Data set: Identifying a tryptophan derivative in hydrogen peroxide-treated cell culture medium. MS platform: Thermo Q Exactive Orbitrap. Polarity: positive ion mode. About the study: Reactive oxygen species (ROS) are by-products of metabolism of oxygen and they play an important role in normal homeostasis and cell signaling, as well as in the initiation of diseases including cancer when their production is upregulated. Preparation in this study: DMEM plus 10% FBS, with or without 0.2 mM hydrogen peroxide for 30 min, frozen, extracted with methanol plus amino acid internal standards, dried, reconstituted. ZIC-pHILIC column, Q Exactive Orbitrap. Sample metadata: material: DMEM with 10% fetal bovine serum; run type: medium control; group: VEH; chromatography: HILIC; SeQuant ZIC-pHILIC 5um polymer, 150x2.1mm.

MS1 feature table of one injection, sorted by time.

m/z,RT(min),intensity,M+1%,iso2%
116.0021,21.99,6.0e4,-,-
212.0383,22.13,5.7e4,-,-
143.0483,22.13,3.6e4,-,-
195.9738,22.13,2.7e4,-,-
292.1409,22.19,4.1e4,-,-
82.0144,22.22,2.6e4,-,-
100.0248,22.24,4.3e4,-,-
124.0413,22.26,1.0e5,-,-
157.0282,22.52,3.6e4,-,-
274.9932,22.52,2.7e4,-,-
375.9362,22.63,3.5e4,-,-
124.0413,22.82,9.3e4,-,-
212.1512,22.82,5.4e4,-,-
197.0164,22.86,1.2e5,-,-
198.0004,22.93,8.0e4,-,-
124.0412,22.95,1.0e5,-,-
174.0006,22.95,4.1e4,-,-
233.9669,22.95,2.9e4,-,-
96.9578,22.98,7.8e4,-,-
406.6899,23.00,8.3e4,-,-
351.9364,23.00,3.3e4,-,-
212.0390,23.02,5.7e4,-,-
157.1697,23.19,1.8e5,-,-
250.0502,23.19,1.3e5,-,-
397.1829,23.19,5.3e4,-,-
139.0501,23.21,6.7e4,-,-
378.8995,23.21,3.2e4,-,-
406.1882,23.23,2.7e5,-,-
121.9663,23.30,3.4e4,-,-
193.0943,23.32,6.6e4,-,-
212.1499,23.32,5.7e4,-,-
297.9592,23.39,3.9e4,-,-
374.9024,23.42,4.0e4,-,-
273.9591,23.42,2.7e4,-,-
124.0412,23.44,8.5e4,-,-
212.0392,23.72,4.9e4,-,-
296.9251,23.72,2.9e4,-,-
219.9822,23.76,3.0e4,-,-
181.9385,23.79,6.2e4,-,-
119.0397,23.97,2.7e5,-,-
120.0237,23.97,8.6e4,-,-
124.0412,23.97,8.3e4,-,-
182.0233,23.97,3.7e4,-,-
164.9203,23.99,1.1e5,-,-
212.1511,24.06,5.3e4,-,-
146.1650,24.09,7.3e4,-,-
124.0415,24.27,6.3e4,-,-
78.9562,24.27,3.9e4,-,-
203.9550,24.33,6.1e4,-,-
140.9712,24.35,2.3e5,-,-
162.9288,24.35,1.4e5,-,-
120.9724,24.35,1.4e5,-,-
184.9194,24.35,4.1e4,-,-
150.1122,24.35,3.3e4,-,-
113.0712,24.35,3.0e4,-,-
228.9502,24.35,2.7e4,-,-
600.2822,24.38,2.7e5,28,-
582.2715,24.38,2.5e5,26,-
202.9210,24.38,2.3e5,-,-
144.9272,24.38,2.1e5,-,-
186.9434,24.38,1.9e5,-,-
132.9647,24.38,6.4e4,-,-
136.9495,24.38,6.3e4,-,-
206.9425,24.38,5.6e4,-,-
250.8908,24.38,4.6e4,-,-
164.9297,24.38,4.0e4,-,-
107.9670,24.38,3.2e4,-,-
268.8923,24.41,1.6e5,-,-
484.8941,24.41,1.2e5,-,-
296.0506,24.41,7.0e4,-,-
270.8838,24.41,6.9e4,-,-
204.9125,24.41,6.2e4,-,-
338.6657,24.41,4.6e4,-,-
250.9322,24.41,4.5e4,-,-
186.9114,24.41,4.1e4,-,-
121.0398,24.41,3.7e4,-,-
301.1462,24.45,1.1e5,-,-
235.0796,24.45,6.3e4,-,-
253.9228,24.48,3.4e4,-,-
802.8146,24.52,1.4e5,-,-
292.9070,24.52,1.3e5,-,-
129.0585,24.52,1.1e5,-,-
495.8817,24.52,1.1e5,-,-
128.7762,24.52,7.0e4,-,-
972.7511,24.52,5.0e4,-,-
226.9037,24.52,4.3e4,-,-
286.9272,24.52,4.0e4,-,-
310.8760,24.52,3.9e4,-,-
537.8728,24.55,3.2e5,-,-
790.3205,24.55,2.5e5,-,-
274.8275,24.55,2.3e5,-,-
634.8501,24.55,2.2e5,-,-
739.8129,24.55,1.3e5,-,-
602.8481,24.55,1.1e5,-,-
781.3032,24.55,9.8e4,76,-
666.3200,24.55,9.4e4,-,-
380.7667,24.55,9.2e4,-,-
580.8661,24.55,8.8e4,-,-
582.3381,24.55,7.7e4,-,-
252.0245,24.55,7.2e4,-,-
447.3469,24.55,6.6e4,-,-
353.4297,24.55,6.4e4,-,-
402.7333,24.55,6.0e4,-,-
870.7018,24.55,5.2e4,-,-
100.5303,24.55,4.3e4,-,-
69.8133,24.55,4.1e4,-,-
591.3565,24.58,1.7e5,-,-
866.7558,24.58,9.8e4,-,-
751.7737,24.58,8.2e4,-,-
711.7553,24.58,7.7e4,-,-
106.9918,24.58,4.6e4,-,-
541.8182,24.62,3.4e5,-,-
717.3297,24.62,3.4e5,141,-
539.8454,24.62,3.4e5,-,-
843.3028,24.62,3.1e5,59,-
506.8727,24.62,3.0e5,-,-
664.3474,24.62,2.7e5,68,-
274.9911,24.62,2.6e5,-,-
519.8362,24.62,2.2e5,-,-
833.7829,24.62,2.0e5,-,-
802.7824,24.62,1.9e5,-,-
718.8016,24.62,1.9e5,-,-
359.2391,24.62,1.7e5,-,-
667.7909,24.62,1.7e5,-,-
435.8541,24.62,1.7e5,-,-
917.7643,24.62,1.6e5,-,-
709.7830,24.62,1.6e5,-,-
938.2751,24.62,1.5e5,-,-
129.0596,24.62,1.2e5,-,-
477.8450,24.62,1.2e5,-,-
874.8034,24.62,1.2e5,-,-
128.9818,24.62,1.2e5,-,-
413.8721,24.62,1.1e5,-,-
360.8768,24.62,1.1e5,-,-
865.2840,24.62,1.1e5,-,-
855.7636,24.62,1.0e5,-,-
613.3385,24.62,9.9e4,91,-
644.8391,24.62,9.7e4,-,-
697.3205,24.62,9.0e4,-,-
129.1301,24.62,8.3e4,-,-
276.9393,24.62,7.5e4,-,-
538.3746,24.62,7.5e4,-,-
970.7458,24.62,7.3e4,-,-
761.7938,24.62,7.0e4,-,-
129.3593,24.62,6.8e4,-,-
133.8434,24.62,5.9e4,-,-
254.9318,24.62,5.7e4,-,-
465.0630,24.62,5.3e4,-,-
319.8943,24.62,5.2e4,-,-
526.6615,24.62,5.1e4,-,-
549.0958,24.62,4.5e4,-,-
234.7863,24.62,3.2e4,-,-
990.7559,24.65,3.4e5,-,-
707.8095,24.65,3.3e5,-,-
804.7557,24.65,3.2e5,-,-
581.8368,24.65,3.1e5,-,-
759.3209,24.65,3.1e5,65,-
209.9718,24.65,3.1e5,-,-
528.8546,24.65,3.0e5,-,-
826.7376,24.65,2.9e5,-,-
561.8273,24.65,2.7e5,-,-
770.3112,24.65,2.5e5,-,-
147.9978,24.65,2.4e5,-,-
749.8003,24.65,2.4e5,-,-
928.7563,24.65,2.3e5,18,-
466.8410,24.65,2.1e5,-,-
791.7917,24.65,2.1e5,-,-
603.8186,24.65,2.1e5,-,-
875.7730,24.65,2.0e5,-,-
706.3384,24.65,1.9e5,87,-
742.7551,24.65,1.9e5,-,-
583.8091,24.65,1.8e5,-,-
605.7907,24.65,1.8e5,-,-
686.3294,24.65,1.7e5,74,-
999.7735,24.65,1.7e5,-,-
780.8322,24.65,1.6e5,-,-
728.3203,24.65,1.5e5,108,-
393.8627,24.65,1.5e5,-,-
896.2836,24.65,1.4e5,59,-
959.7551,24.65,1.3e5,-,-
655.3288,24.65,1.3e5,-,-
234.7201,24.65,1.1e5,-,-
916.2931,24.65,1.1e5,82,-
740.7823,24.65,1.1e5,-,-
168.8254,24.65,1.1e5,-,-
932.7011,24.65,1.1e5,-,-
560.3564,24.65,1.1e5,-,-
886.7647,24.65,1.1e5,-,-
572.8052,24.65,1.0e5,-,-
186.9560,24.65,9.7e4,-,-
897.7561,24.65,9.6e4,-,-
549.3656,24.65,9.2e4,-,-
771.7822,24.65,8.9e4,-,-
353.4333,24.65,7.7e4,-,-
279.2552,24.65,7.6e4,-,-
274.6598,24.65,7.5e4,-,-
571.3472,24.65,7.0e4,-,-
939.7469,24.65,6.7e4,-,-
381.0079,24.65,6.3e4,-,-
115.4061,24.65,6.2e4,-,-
